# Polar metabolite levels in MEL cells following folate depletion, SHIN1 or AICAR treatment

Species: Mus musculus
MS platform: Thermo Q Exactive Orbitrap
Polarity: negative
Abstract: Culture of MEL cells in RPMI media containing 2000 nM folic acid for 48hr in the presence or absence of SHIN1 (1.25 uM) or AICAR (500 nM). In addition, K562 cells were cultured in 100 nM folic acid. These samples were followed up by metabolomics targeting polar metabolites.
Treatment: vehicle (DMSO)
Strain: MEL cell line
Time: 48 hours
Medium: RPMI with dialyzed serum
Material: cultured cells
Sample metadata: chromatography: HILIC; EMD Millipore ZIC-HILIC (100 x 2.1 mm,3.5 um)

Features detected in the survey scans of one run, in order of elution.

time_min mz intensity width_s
9.21 250.056 2.4e5 14
9.21 168.043 1.9e5 14
9.21 361.052 1.6e5 11
9.21 362.072 8.6e4 18
9.21 194.993 8.0e4 11
9.21 184.025 7.4e4 27
9.21 151.999 7.3e4 11
9.21 230.030 6.2e4 14
9.25 167.043 6.9e5 14
9.25 121.029 4.9e5 14
9.25 277.037 4.3e5 23
9.25 409.098 1.5e5 41
9.25 349.058 1.3e5 21
9.25 212.020 1.3e5 14
9.25 146.059 1.2e5 11
9.25 313.077 9.5e4 9
9.25 194.009 8.6e4 11
9.25 319.078 7.6e4 14
9.25 405.067 7.5e4 14
9.25 100.040 7.2e4 18
9.25 185.041 6.8e4 9
9.29 218.066 8.6e5 11
9.29 318.051 8.3e5 11
9.29 217.046 8.3e5 11
9.29 337.041 7.9e5 11
9.29 128.983 5.3e5 9
9.29 124.007 4.4e5 14
9.29 311.061 4.3e5 11
9.29 385.062 3.2e5 11
9.29 325.041 2.7e5 11
9.29 355.051 2.5e5 11
9.29 364.052 2.4e5 11
9.29 204.014 2.1e5 27
9.29 189.004 2.0e5 21
9.29 365.036 1.6e5 9
9.29 119.035 1.6e5 43
9.29 345.026 1.5e5 16
9.29 309.046 1.5e5 16
9.29 339.057 1.4e5 18
9.29 264.072 1.3e5 14
